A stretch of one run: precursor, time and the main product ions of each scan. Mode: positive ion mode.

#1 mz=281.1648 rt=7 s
{"ms2": [[151.028, 100], [150.027, 82], [149.023, 60], [281.165, 36], [207.092, 19], [206.089, 9], [121.028, 4]]}

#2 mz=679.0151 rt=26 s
{"ms2": [[679.010, 100], [515.005, 74], [268.997, 45], [433.004, 44], [618.938, 24], [401.156, 18], [186.998, 18], [619.371, 16], [597.011, 12], [351.008, 10]]}

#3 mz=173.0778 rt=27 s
{"ms2": [[173.078, 100], [114.089, 14], [154.976, 12], [113.951, 7], [155.105, 4], [67.057, 4], [131.082, 4], [104.992, 3], [59.063, 3], [60.071, 2]]}

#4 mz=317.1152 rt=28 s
{"ms2": [[317.117, 100], [256.966, 20], [299.127, 2], [299.099, 2], [196.970, 2], [197.139, 2], [59.065, 2], [155.085, 2], [299.170, 2], [243.212, 2]]}

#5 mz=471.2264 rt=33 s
{"ms2": [[59.063, 100], [411.168, 61], [351.177, 42], [454.236, 31], [411.225, 25], [113.058, 18], [410.173, 15], [261.050, 14], [454.362, 13], [85.077, 13]]}

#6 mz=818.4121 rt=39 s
{"ms2": [[415.211, 100], [432.238, 53], [818.415, 35], [387.179, 26], [404.206, 14], [119.085, 9]]}

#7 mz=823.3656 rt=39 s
{"ms2": [[437.193, 100], [823.363, 34], [409.160, 29]]}

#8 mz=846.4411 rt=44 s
{"ms2": [[415.211, 100], [432.241, 46], [846.448, 46], [119.086, 8], [281.140, 5]]}

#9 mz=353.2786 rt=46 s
{"ms2": [[353.277, 100], [59.063, 45], [74.098, 7], [270.114, 6], [272.200, 3], [338.132, 3], [293.062, 3], [127.086, 3], [336.233, 3], [162.132, 3]]}

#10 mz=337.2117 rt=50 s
{"ms2": [[59.063, 100], [279.097, 6], [216.946, 4]]}

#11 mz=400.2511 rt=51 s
{"ms2": [[88.112, 100], [383.279, 40], [365.267, 23], [230.250, 18], [339.966, 14], [383.257, 9], [347.246, 9], [329.264, 9], [382.248, 9], [102.125, 8]]}

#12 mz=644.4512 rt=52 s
{"ms2": [[230.248, 100], [366.141, 31], [365.137, 28], [459.275, 9], [609.402, 4]]}

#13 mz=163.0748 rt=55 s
{"ms2": [[105.033, 100], [163.075, 90], [77.040, 52], [103.095, 9]]}

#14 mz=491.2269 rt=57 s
{"ms2": [[491.230, 100], [59.062, 9], [371.053, 6], [430.993, 3], [366.997, 2], [430.897, 2], [430.983, 2], [431.186, 2], [408.229, 2], [283.097, 2]]}

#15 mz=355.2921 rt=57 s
{"ms2": [[355.293, 100], [59.062, 48], [295.075, 45], [218.025, 29], [235.050, 28], [149.025, 27], [294.963, 23], [338.348, 19], [295.014, 18], [337.200, 15]]}

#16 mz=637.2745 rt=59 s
{"ms2": [[637.271, 100], [557.449, 11], [59.063, 6], [540.419, 2], [577.342, 2], [602.365, 2], [575.155, 1], [516.992, 1], [305.143, 1], [557.405, 1]]}

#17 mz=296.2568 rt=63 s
{"ms2": [[149.023, 100], [279.159, 21], [296.255, 17], [205.085, 16]]}

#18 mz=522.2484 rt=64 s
{"ms2": [[505.218, 100], [522.245, 56], [105.070, 16], [265.106, 12], [385.160, 11], [119.048, 6], [462.237, 6], [399.146, 5]]}

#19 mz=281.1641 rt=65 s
{"ms2": [[151.029, 100], [150.026, 80], [149.023, 56], [281.166, 29], [207.092, 15], [206.089, 7], [122.033, 4], [121.029, 4]]}

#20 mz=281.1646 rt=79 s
{"ms2": [[151.027, 100], [150.027, 71], [149.023, 54], [281.162, 27], [207.090, 18], [206.096, 6], [121.028, 5], [122.031, 4]]}

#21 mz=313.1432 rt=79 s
{"ms2": [[149.023, 100], [91.053, 80], [313.146, 55], [205.085, 34], [239.070, 9], [271.934, 4]]}

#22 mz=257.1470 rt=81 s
{"ms2": [[173.128, 100], [131.081, 28], [257.149, 23], [215.140, 20], [98.976, 19], [89.035, 12], [154.935, 6], [102.092, 5], [240.153, 5], [214.955, 4]]}

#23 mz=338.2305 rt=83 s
{"ms2": [[59.063, 100], [60.066, 17], [60.083, 13], [280.097, 6], [256.966, 5], [149.022, 5], [321.197, 5]]}

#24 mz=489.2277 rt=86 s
{"ms2": [[489.229, 100], [105.069, 17], [392.353, 14], [211.092, 8], [429.245, 7], [429.270, 7], [181.054, 6], [211.057, 6], [472.354, 6], [383.131, 5]]}

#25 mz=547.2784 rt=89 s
{"ms2": [[547.279, 100], [530.380, 21], [59.064, 11], [404.234, 4], [292.230, 2], [503.205, 2], [248.212, 2], [133.086, 1], [177.114, 1], [442.315, 1]]}

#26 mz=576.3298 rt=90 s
{"ms2": [[576.331, 100], [496.419, 32], [88.113, 20], [479.390, 13], [280.167, 7], [479.409, 5], [281.162, 4], [279.157, 3], [149.022, 3], [150.027, 3]]}

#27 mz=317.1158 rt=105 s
{"ms2": [[256.963, 100], [317.115, 98], [98.976, 10], [282.247, 9], [300.140, 5], [197.076, 4], [197.097, 4], [257.969, 4]]}

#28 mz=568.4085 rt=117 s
{"ms2": [[510.356, 100], [568.410, 15], [184.073, 13], [492.344, 7]]}

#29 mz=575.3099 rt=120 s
{"ms2": [[575.312, 100], [280.163, 21], [279.159, 13], [149.022, 13], [205.086, 9], [206.092, 7], [59.063, 6], [150.026, 4], [297.232, 4], [474.261, 3]]}

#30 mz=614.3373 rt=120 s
{"ms2": [[532.337, 100], [614.338, 95], [473.261, 42], [451.221, 26], [554.321, 15], [415.257, 10], [597.466, 8], [133.085, 5], [104.109, 4]]}

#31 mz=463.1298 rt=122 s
{"ms2": [[281.051, 100], [223.064, 63], [297.081, 45], [207.031, 42], [463.132, 34], [371.102, 34], [355.070, 32], [266.999, 13], [446.121, 10], [149.044, 9]]}

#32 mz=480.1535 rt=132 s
{"ms2": [[281.052, 100], [223.063, 69], [463.132, 59], [297.083, 45], [207.032, 40], [371.100, 40], [355.070, 33], [480.154, 19], [445.127, 17], [266.999, 12]]}

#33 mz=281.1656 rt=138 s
{"ms2": [[151.028, 100], [150.026, 86], [149.024, 63], [281.165, 39], [207.092, 22], [206.089, 12], [122.032, 6], [123.036, 4], [121.026, 4]]}

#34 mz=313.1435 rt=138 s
{"ms2": [[149.022, 100], [91.055, 93], [205.085, 46], [295.200, 11], [295.176, 4], [128.037, 4]]}

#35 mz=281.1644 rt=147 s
{"ms2": [[151.027, 100], [150.026, 69], [149.023, 49], [281.165, 28], [207.092, 14], [206.086, 7], [122.032, 5]]}

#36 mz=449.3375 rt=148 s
{"ms2": [[449.338, 100], [59.062, 25], [88.114, 5], [256.952, 5]]}

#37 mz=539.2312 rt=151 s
{"ms2": [[539.232, 100], [479.196, 13], [261.111, 6], [510.198, 3], [301.146, 1], [312.924, 1], [478.940, 1], [476.931, 1], [283.103, 1], [479.240, 1]]}

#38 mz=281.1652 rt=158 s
{"ms2": [[151.028, 100], [150.026, 74], [149.023, 50], [281.166, 30], [207.091, 20], [206.089, 12], [205.085, 5], [121.029, 5], [123.032, 4]]}

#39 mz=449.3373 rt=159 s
{"ms2": [[449.341, 100], [59.062, 37], [171.147, 4], [88.116, 4], [389.339, 3]]}

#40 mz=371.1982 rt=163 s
{"ms2": [[371.194, 100], [59.063, 80], [129.057, 19], [311.033, 15], [354.374, 10], [354.233, 10], [197.099, 10], [251.046, 9], [111.048, 6], [354.340, 6]]}

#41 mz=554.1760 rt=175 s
{"ms2": [[371.102, 100], [355.070, 68], [554.173, 33], [223.063, 26], [281.051, 21], [266.999, 19], [207.032, 10], [537.148, 10], [297.083, 6], [519.139, 5]]}

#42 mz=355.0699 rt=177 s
{"ms2": [[355.069, 100], [266.999, 37], [250.967, 10], [295.072, 7], [73.048, 6], [149.024, 4], [235.050, 3], [294.922, 3], [279.160, 3], [295.209, 2]]}

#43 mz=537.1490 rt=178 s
{"ms2": [[371.100, 100], [355.069, 83], [266.998, 30], [281.049, 30], [223.063, 23], [207.028, 8], [297.078, 8], [519.129, 7], [477.202, 6], [372.939, 5]]}

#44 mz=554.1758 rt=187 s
{"ms2": [[371.101, 100], [355.070, 63], [554.174, 29], [223.063, 21], [281.052, 20], [266.999, 16], [537.149, 10], [207.031, 9], [519.138, 8], [297.083, 6]]}

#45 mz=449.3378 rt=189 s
{"ms2": [[449.337, 100], [367.282, 66], [59.062, 48], [389.262, 15], [315.226, 6], [104.992, 5]]}

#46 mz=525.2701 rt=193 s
{"ms2": [[465.250, 100], [525.268, 42], [391.210, 18], [405.227, 5]]}

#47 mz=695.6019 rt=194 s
{"ms2": [[351.307, 100], [695.599, 41], [580.538, 27]]}

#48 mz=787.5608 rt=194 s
{"ms2": [[787.557, 100], [443.268, 76], [727.540, 35], [309.208, 21], [653.504, 8], [383.245, 8], [635.492, 7], [401.253, 5]]}

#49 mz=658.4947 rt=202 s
{"ms2": [[658.490, 100], [623.454, 32], [385.219, 28], [467.371, 15], [483.362, 14], [367.213, 13], [469.351, 12], [453.360, 8], [213.113, 6], [227.127, 5]]}

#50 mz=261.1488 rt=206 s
{"ms2": [[98.975, 100], [99.979, 28], [141.005, 21], [140.002, 20], [158.996, 19], [159.999, 17], [160.036, 15], [159.034, 15], [201.065, 14], [261.152, 13]]}

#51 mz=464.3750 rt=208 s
{"ms2": [[464.374, 100], [74.099, 65], [429.090, 8], [447.111, 6], [447.292, 6], [341.016, 5], [406.250, 4], [297.278, 4], [88.114, 3], [343.019, 3]]}

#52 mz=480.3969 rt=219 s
{"ms2": [[480.394, 100], [88.114, 58], [167.993, 24], [89.117, 20], [463.399, 12], [463.421, 6], [462.237, 5], [462.269, 5], [445.371, 5], [392.279, 4]]}

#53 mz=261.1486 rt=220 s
{"ms2": [[98.976, 100], [99.979, 29], [141.006, 27], [159.036, 19], [140.006, 16], [158.998, 15], [160.031, 14], [201.070, 12], [220.102, 12], [201.056, 12]]}

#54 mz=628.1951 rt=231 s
{"ms2": [[371.102, 100], [355.071, 87], [628.196, 72], [445.120, 30], [223.063, 25], [266.999, 20], [281.052, 20], [341.018, 18], [429.087, 17], [593.158, 8]]}

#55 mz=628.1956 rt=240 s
{"ms2": [[371.101, 100], [355.070, 87], [628.192, 81], [445.119, 28], [223.064, 23], [266.998, 18], [281.051, 18], [341.018, 16], [429.087, 15], [593.158, 8]]}

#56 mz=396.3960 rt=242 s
{"ms2": [[396.392, 100], [59.063, 89], [118.123, 11], [276.058, 8], [378.248, 7], [338.342, 6], [295.194, 6], [379.295, 6], [379.358, 5], [336.872, 4]]}

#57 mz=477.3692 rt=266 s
{"ms2": [[477.371, 100], [59.062, 29], [86.072, 4], [436.312, 3], [149.024, 2], [415.168, 2], [391.291, 2], [442.341, 2], [373.119, 2], [460.284, 2]]}

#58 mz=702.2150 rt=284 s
{"ms2": [[702.213, 100], [371.102, 77], [355.070, 73], [429.089, 59], [445.120, 58], [341.018, 33], [281.052, 23], [667.177, 21], [223.064, 19], [266.999, 14]]}

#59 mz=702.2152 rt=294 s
{"ms2": [[702.209, 100], [355.071, 37], [371.100, 36], [445.118, 29], [429.088, 28], [341.019, 15], [281.052, 12], [667.175, 9], [223.063, 8], [266.999, 7]]}

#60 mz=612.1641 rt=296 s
{"ms2": [[612.162, 100], [281.050, 95], [355.069, 92], [371.100, 40], [297.081, 38], [595.137, 22], [223.063, 21], [266.997, 13], [299.061, 11], [207.031, 10]]}

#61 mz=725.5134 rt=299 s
{"ms2": [[725.512, 100], [335.128, 24], [413.261, 13], [101.108, 12], [447.369, 2], [465.371, 2], [400.979, 2], [540.072, 1], [690.513, 1], [663.904, 1]]}

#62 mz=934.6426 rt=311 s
{"ms2": [[934.639, 100], [749.427, 19], [693.363, 11], [527.300, 8], [637.300, 7], [731.418, 7], [805.489, 6], [581.237, 5], [675.355, 5], [471.238, 5]]}

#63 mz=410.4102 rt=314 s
{"ms2": [[410.409, 100], [393.292, 74], [132.139, 39], [59.063, 38], [150.026, 33], [149.023, 33], [151.027, 25], [352.353, 10], [281.167, 5], [280.166, 4]]}

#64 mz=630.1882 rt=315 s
{"ms2": [[630.192, 100], [371.103, 61], [355.070, 46], [352.356, 23], [223.063, 21], [266.998, 15], [281.053, 13], [207.030, 8], [467.414, 6], [569.927, 6]]}

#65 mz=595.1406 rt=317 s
{"ms2": [[281.051, 100], [355.071, 76], [297.082, 57], [595.144, 39], [535.113, 24], [371.098, 16], [317.118, 14], [266.998, 12], [219.084, 12], [207.029, 11]]}

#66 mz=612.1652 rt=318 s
{"ms2": [[281.051, 100], [612.163, 89], [355.070, 88], [297.082, 60], [595.136, 28], [223.063, 26], [207.031, 14], [299.062, 9], [266.999, 8], [373.082, 8]]}

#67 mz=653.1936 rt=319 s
{"ms2": [[653.192, 100], [59.062, 29], [301.146, 10], [590.958, 8], [413.261, 8], [302.149, 5], [593.144, 3], [530.837, 2], [529.009, 2], [529.077, 2]]}

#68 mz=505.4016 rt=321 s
{"ms2": [[505.400, 100], [59.063, 17], [409.158, 4], [445.064, 3], [496.892, 2], [149.021, 2], [219.080, 2], [280.170, 2], [174.125, 2], [382.179, 2]]}

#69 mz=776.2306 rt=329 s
{"ms2": [[776.233, 100], [371.102, 51], [355.071, 47], [445.121, 31], [429.090, 28], [741.196, 23], [281.052, 23], [503.108, 21], [341.018, 19], [297.082, 9]]}

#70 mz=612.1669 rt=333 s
{"ms2": [[612.165, 100], [355.070, 58], [281.050, 52], [297.081, 32], [223.062, 22], [595.121, 19], [371.100, 13], [595.155, 13], [207.033, 9], [266.995, 8]]}

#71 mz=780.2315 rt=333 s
{"ms2": [[780.228, 100], [745.194, 15], [373.098, 11], [357.066, 10], [447.119, 6], [431.085, 5], [358.072, 5], [356.071, 5], [343.015, 5], [283.049, 5]]}

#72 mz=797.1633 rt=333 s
{"ms2": [[797.162, 100], [788.980, 6], [219.080, 2], [780.600, 2], [522.951, 1], [59.066, 1], [779.656, 1]]}

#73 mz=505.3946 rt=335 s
{"ms2": [[505.391, 100], [59.063, 20]]}

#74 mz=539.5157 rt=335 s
{"ms2": [[539.514, 100], [88.113, 39], [59.063, 28], [452.413, 5], [252.126, 4], [294.303, 3], [261.107, 3]]}

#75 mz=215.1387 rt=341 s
{"ms2": [[113.950, 100], [154.976, 97], [173.128, 37], [131.081, 16], [131.962, 15], [69.963, 12], [174.005, 10], [154.934, 8], [173.094, 7], [71.943, 6]]}

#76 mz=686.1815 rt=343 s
{"ms2": [[686.182, 100], [355.070, 73], [391.285, 64], [371.100, 59], [279.159, 27], [149.023, 20], [281.050, 14], [429.089, 13], [266.998, 12], [445.120, 7]]}

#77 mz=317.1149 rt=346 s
{"ms2": [[317.114, 100], [256.965, 21], [300.253, 9], [282.249, 5], [197.098, 4], [300.191, 4], [98.977, 4], [254.976, 3], [197.075, 3], [59.067, 3]]}

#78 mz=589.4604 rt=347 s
{"ms2": [[589.459, 100], [59.062, 11], [572.297, 2], [311.258, 2], [531.411, 1], [219.083, 1], [587.585, 1], [572.322, 1], [516.251, 1], [413.253, 1]]}

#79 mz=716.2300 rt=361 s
{"ms2": [[716.224, 100], [429.084, 29], [355.072, 26], [371.100, 25], [341.022, 19], [445.119, 12], [237.079, 12], [667.170, 7], [681.193, 5], [266.998, 5]]}

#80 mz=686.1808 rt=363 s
{"ms2": [[686.183, 100], [355.071, 88], [371.102, 81], [281.052, 20], [267.000, 14], [391.285, 11], [429.089, 10], [223.064, 9], [297.083, 8], [373.081, 5]]}

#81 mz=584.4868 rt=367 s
{"ms2": [[584.486, 100], [465.392, 61], [437.393, 44], [167.106, 32], [549.451, 23], [567.454, 14], [507.340, 12], [213.117, 10], [185.117, 10], [549.424, 10]]}

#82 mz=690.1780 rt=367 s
{"ms2": [[690.180, 100], [357.067, 22], [373.099, 15], [431.089, 9], [283.049, 9], [359.064, 8], [358.063, 8], [374.095, 6], [281.049, 6], [355.069, 5]]}

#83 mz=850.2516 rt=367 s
{"ms2": [[850.249, 100], [355.070, 58], [371.101, 47], [445.120, 31], [815.213, 26], [429.089, 25], [341.018, 16], [281.051, 16], [503.106, 10], [266.998, 8]]}

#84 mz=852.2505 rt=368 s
{"ms2": [[852.250, 100], [355.070, 27], [817.213, 25], [357.069, 21], [371.102, 20], [373.100, 16], [356.071, 15], [447.118, 13], [372.103, 11], [431.087, 11]]}

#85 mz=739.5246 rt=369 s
{"ms2": [[680.498, 100], [556.505, 58]]}

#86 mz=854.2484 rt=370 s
{"ms2": [[854.250, 100], [357.068, 16], [819.212, 16], [373.099, 12], [355.070, 8], [356.071, 7], [447.120, 6], [372.102, 5], [358.068, 5], [431.088, 5]]}

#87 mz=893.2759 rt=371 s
{"ms2": [[893.276, 100], [719.597, 16], [718.594, 7], [59.063, 6], [184.073, 3], [717.588, 1], [185.077, 1]]}

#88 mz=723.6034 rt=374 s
{"ms2": [[723.599, 100], [664.527, 26], [540.535, 14]]}

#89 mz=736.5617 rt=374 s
{"ms2": [[736.560, 100], [534.522, 8], [516.512, 6], [707.016, 3], [707.520, 3], [696.468, 2], [469.805, 2], [707.040, 2], [707.543, 2], [294.284, 2]]}

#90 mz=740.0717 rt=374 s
{"ms2": [[681.501, 100], [557.508, 49], [680.497, 40], [556.505, 28], [740.076, 6]]}

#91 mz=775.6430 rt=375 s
{"ms2": [[717.590, 100], [184.073, 20], [775.644, 18]]}

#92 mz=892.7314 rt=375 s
{"ms2": [[718.594, 100], [717.591, 21], [184.074, 20]]}

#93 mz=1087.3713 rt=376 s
{"ms2": [[1087.364, 100], [717.588, 78], [739.574, 63], [718.592, 48], [740.565, 22], [680.496, 13], [184.074, 11], [740.590, 6], [719.576, 4], [820.614, 3]]}

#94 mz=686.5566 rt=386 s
{"ms2": [[686.556, 100], [391.284, 95], [523.473, 90], [279.158, 32], [149.023, 31], [441.321, 25], [413.291, 23], [205.085, 8], [167.035, 7], [427.306, 7]]}

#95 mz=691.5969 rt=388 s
{"ms2": [[413.266, 100], [301.141, 31], [691.596, 30]]}

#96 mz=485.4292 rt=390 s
{"ms2": [[485.432, 100], [59.062, 33], [467.322, 21], [468.365, 19], [301.129, 15], [167.146, 3], [123.079, 2], [301.146, 2]]}

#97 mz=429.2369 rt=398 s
{"ms2": [[429.240, 100], [59.063, 3], [412.385, 2], [393.192, 2], [219.080, 2], [88.112, 2], [383.319, 2], [295.192, 2], [378.267, 1], [383.341, 1]]}

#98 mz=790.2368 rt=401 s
{"ms2": [[605.551, 100], [790.235, 50], [371.102, 26], [355.067, 20], [341.016, 16], [741.210, 14], [503.113, 10], [519.137, 10], [429.082, 8], [773.572, 8]]}

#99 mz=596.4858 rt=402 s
{"ms2": [[596.489, 100], [579.469, 21], [207.100, 19], [561.467, 19], [561.438, 18], [309.168, 16], [533.459, 13], [225.110, 10], [291.173, 9], [165.092, 8]]}

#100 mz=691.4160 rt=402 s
{"ms2": [[413.266, 100], [691.421, 33], [301.141, 31]]}

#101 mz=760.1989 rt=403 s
{"ms2": [[760.200, 100], [371.102, 50], [355.070, 42], [445.119, 19], [429.087, 18], [341.018, 10], [281.051, 9], [266.998, 7], [223.063, 5], [297.082, 3]]}

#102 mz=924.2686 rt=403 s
{"ms2": [[924.268, 100], [371.102, 52], [355.070, 45], [429.089, 44], [445.120, 35], [889.233, 31], [341.018, 17], [281.052, 13], [503.107, 8], [519.138, 8]]}

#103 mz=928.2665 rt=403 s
{"ms2": [[928.267, 100], [893.231, 15], [373.098, 11], [357.068, 10], [431.087, 9], [447.119, 6], [355.070, 6], [356.070, 6], [371.100, 6], [372.103, 6]]}

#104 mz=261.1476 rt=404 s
{"ms2": [[98.975, 100], [160.029, 44], [159.003, 40], [140.002, 29], [99.979, 23], [159.027, 12], [160.039, 8], [141.040, 7], [220.102, 5]]}

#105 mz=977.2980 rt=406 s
{"ms2": [[977.292, 100], [699.484, 9], [71.061, 6], [917.566, 6], [917.464, 5], [917.478, 4], [890.578, 4], [890.557, 3], [813.409, 3], [917.533, 2]]}

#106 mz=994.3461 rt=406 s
{"ms2": [[959.254, 100], [959.291, 77], [933.524, 49], [911.491, 49], [934.384, 36], [88.112, 32], [964.850, 30], [821.086, 28], [670.992, 25], [86.069, 19]]}

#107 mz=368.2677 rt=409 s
{"ms2": [[88.113, 100], [89.117, 45], [199.967, 10], [323.319, 10], [351.244, 9], [90.120, 9], [166.987, 5], [351.297, 5]]}

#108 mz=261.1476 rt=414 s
{"ms2": [[98.977, 100], [159.028, 31], [140.003, 27], [141.002, 24], [159.998, 22], [158.997, 21], [99.980, 15], [201.082, 14], [219.097, 11], [59.064, 9]]}

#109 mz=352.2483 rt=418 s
{"ms2": [[74.098, 100], [352.248, 57], [279.167, 5]]}

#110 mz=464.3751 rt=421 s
{"ms2": [[464.375, 100], [74.098, 59], [447.116, 9], [447.411, 7], [382.410, 7], [149.021, 5], [431.084, 3]]}

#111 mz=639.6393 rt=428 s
{"ms2": [[639.641, 100], [88.114, 36], [534.525, 24], [552.535, 10], [264.269, 7], [516.511, 2]]}

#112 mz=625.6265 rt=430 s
{"ms2": [[625.624, 100], [534.527, 59], [552.527, 16], [264.269, 16], [74.098, 12], [552.551, 10], [516.510, 5], [282.280, 5], [516.528, 4]]}

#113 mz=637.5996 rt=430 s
{"ms2": [[637.607, 100], [86.072, 29], [536.529, 16], [59.062, 5], [535.532, 5], [86.098, 2], [537.513, 2], [535.546, 2]]}

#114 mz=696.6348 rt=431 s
{"ms2": [[581.535, 100], [145.108, 18], [696.632, 15], [580.541, 7], [579.529, 7]]}

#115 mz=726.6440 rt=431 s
{"ms2": [[175.117, 100], [726.636, 14], [574.501, 7], [453.332, 5], [574.513, 4]]}

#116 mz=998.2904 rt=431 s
{"ms2": [[998.287, 100], [371.102, 38], [355.070, 32], [429.089, 29], [445.120, 27], [963.251, 25], [503.108, 16], [341.019, 12], [281.052, 12], [519.138, 6]]}

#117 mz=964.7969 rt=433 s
{"ms2": [[574.516, 100], [964.793, 57], [413.265, 17]]}

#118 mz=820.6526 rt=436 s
{"ms2": [[762.600, 100], [820.655, 20], [184.073, 12]]}

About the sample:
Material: lipid standards
Method: QTOF positive mode
Run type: standard
Data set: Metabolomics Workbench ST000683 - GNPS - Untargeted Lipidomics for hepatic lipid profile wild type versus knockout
